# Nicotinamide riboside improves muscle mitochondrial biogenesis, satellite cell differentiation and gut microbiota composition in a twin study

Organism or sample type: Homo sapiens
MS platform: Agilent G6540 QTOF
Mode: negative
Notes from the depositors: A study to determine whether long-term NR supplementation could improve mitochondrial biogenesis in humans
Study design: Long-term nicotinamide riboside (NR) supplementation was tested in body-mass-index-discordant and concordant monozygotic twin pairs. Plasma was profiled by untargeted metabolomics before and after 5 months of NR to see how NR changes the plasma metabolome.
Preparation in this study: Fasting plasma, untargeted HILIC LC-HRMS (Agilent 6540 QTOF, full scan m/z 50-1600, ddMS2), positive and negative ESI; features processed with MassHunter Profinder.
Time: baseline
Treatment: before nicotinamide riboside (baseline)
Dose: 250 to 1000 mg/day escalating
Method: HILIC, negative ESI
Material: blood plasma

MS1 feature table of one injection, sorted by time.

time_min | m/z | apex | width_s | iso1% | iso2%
0.08 | 747.004 | 1.4e3 | 12 | - | -
0.08 | 561.001 | 1.4e3 | 10 | - | -
0.09 | 713.001 | 1.5e3 | 9 | - | -
0.09 | 538.998 | 1.5e3 | 4 | - | -
0.11 | 544.993 | 1.6e3 | 6 | - | -
0.11 | 600.991 | 1.4e3 | 6 | - | -
0.11 | 274.993 | 1.4e3 | 12 | - | -
0.11 | 695.004 | 1.4e3 | 17 | - | -
0.12 | 310.996 | 1.2e3 | 6 | - | -
0.13 | 520.993 | 1.6e3 | 14 | - | -
0.13 | 845.008 | 1.1e3 | 14 | - | -
0.13 | 242.992 | 1.1e3 | 4 | - | -
0.13 | 236.983 | 1.1e3 | 13 | - | -
0.14 | 328.998 | 1.2e3 | 6 | - | -
0.16 | 558.999 | 1.4e3 | 16 | - | -
0.16 | 698.995 | 1.3e3 | 8 | - | -
0.16 | 743.008 | 1.2e3 | 5 | - | -
0.16 | 282.992 | 1.1e3 | 4 | - | -
0.17 | 797.010 | 1.2e3 | 5 | - | -
0.17 | 304.993 | 1.2e3 | 5 | - | -
0.18 | 945.003 | 1.1e3 | 17 | - | -
0.18 | 975.010 | 1.0e3 | 14 | - | -
0.19 | 280.990 | 1.6e3 | 7 | - | -
0.19 | 226.995 | 1.5e3 | 7 | - | -
0.19 | 557.001 | 1.3e3 | 8 | - | -
0.19 | 546.993 | 1.3e3 | 8 | - | -
0.20 | 614.998 | 1.4e3 | 9 | - | -
0.20 | 286.990 | 1.2e3 | 6 | - | -
0.21 | 696.996 | 1.4e3 | 9 | - | -
0.21 | 638.993 | 1.4e3 | 10 | - | -
0.21 | 632.993 | 1.4e3 | 6 | - | -
0.21 | 404.993 | 1.4e3 | 9 | - | -
0.22 | 430.993 | 1.6e3 | 17 | - | -
0.22 | 795.008 | 1.2e3 | 10 | - | -
0.22 | 893.004 | 1.2e3 | 13 | - | -
0.23 | 579.001 | 1.6e3 | 12 | - | -
0.23 | 330.989 | 1.2e3 | 10 | - | -
0.23 | 825.010 | 1.1e3 | 9 | - | -
0.24 | 581.003 | 1.6e3 | 4 | - | -
0.24 | 592.999 | 1.5e3 | 10 | - | -
0.24 | 398.997 | 1.3e3 | 6 | - | -
0.24 | 328.993 | 1.3e3 | 7 | - | -
0.24 | 789.001 | 1.2e3 | 10 | - | -
0.24 | 923.001 | 1.1e3 | 5 | - | -
0.24 | 874.996 | 1.0e3 | 7 | - | -
0.25 | 468.990 | 1.6e3 | 4 | - | -
0.25 | 699.004 | 1.4e3 | 6 | - | -
0.25 | 228.990 | 1.4e3 | 5 | - | -
0.25 | 176.998 | 1.1e3 | 12 | - | -
0.26 | 254.989 | 1.2e3 | 14 | - | -
0.27 | 398.993 | 1.5e3 | 11 | - | -
0.27 | 713.007 | 1.4e3 | 7 | - | -
0.27 | 542.994 | 1.3e3 | 12 | - | -
0.27 | 1041.014 | 1.0e3 | 8 | - | -
0.28 | 478.992 | 1.6e3 | 10 | - | -
0.28 | 446.991 | 1.5e3 | 10 | - | -
0.29 | 543.001 | 1.6e3 | 6 | - | -
0.29 | 280.986 | 1.4e3 | 6 | - | -
0.30 | 615.003 | 1.5e3 | 2 | - | -
0.30 | 852.998 | 1.2e3 | 7 | - | -
0.31 | 412.991 | 1.6e3 | 8 | - | -
0.31 | 454.993 | 1.5e3 | 4 | - | -
0.31 | 304.993 | 1.3e3 | 4 | - | -
0.31 | 296.993 | 1.3e3 | 6 | - | -
0.31 | 252.989 | 1.1e3 | 3 | - | -
0.32 | 741.007 | 1.2e3 | 6 | - | -
0.32 | 286.984 | 1.1e3 | 6 | - | -
0.32 | 907.008 | 1.1e3 | 3 | - | -
0.32 | 282.989 | 1.1e3 | 6 | - | -
0.33 | 260.998 | 1.2e3 | 6 | - | -
0.33 | 903.008 | 1.0e3 | 10 | - | -
0.34 | 660.995 | 1.3e3 | 9 | - | -
0.34 | 247.000 | 1.0e3 | 7 | - | -
0.37 | 614.994 | 1.4e3 | 4 | - | -
0.37 | 694.991 | 1.3e3 | 9 | - | -
0.37 | 923.011 | 1.1e3 | 9 | - | -
0.38 | 286.989 | 1.3e3 | 6 | - | -
0.39 | 544.992 | 1.1e3 | 2 | - | -
0.39 | 310.992 | 1.1e3 | 13 | - | -
0.40 | 362.991 | 1.3e3 | 8 | - | -
0.40 | 330.997 | 1.2e3 | 7 | - | -
0.42 | 1575.332 | 1.6e3 | 2 | - | -
0.44 | 811.007 | 1.4e3 | 45 | - | -
0.44 | 825.015 | 1.2e3 | 2 | - | -
0.45 | 695.001 | 1.7e3 | 53 | - | -
0.45 | 785.000 | 1.5e3 | 48 | - | -
0.45 | 877.007 | 1.4e3 | 34 | - | -
0.45 | 278.990 | 1.3e3 | 39 | - | -
0.45 | 260.993 | 1.2e3 | 23 | - | -
0.45 | 821.005 | 1.2e3 | 9 | - | -
0.45 | 857.004 | 1.2e3 | 39 | - | -
0.45 | 927.006 | 1.2e3 | 10 | - | -
0.45 | 961.003 | 1.2e3 | 10 | - | -
0.45 | 949.009 | 1.2e3 | 23 | - | -
0.46 | 627.001 | 1.7e3 | 45 | - | -
0.46 | 729.002 | 1.7e3 | 50 | - | -
0.46 | 813.007 | 1.7e3 | 20 | - | -
0.46 | 524.997 | 1.6e3 | 21 | - | -
0.46 | 709.002 | 1.6e3 | 68 | - | -
0.46 | 773.003 | 1.6e3 | 32 | - | -
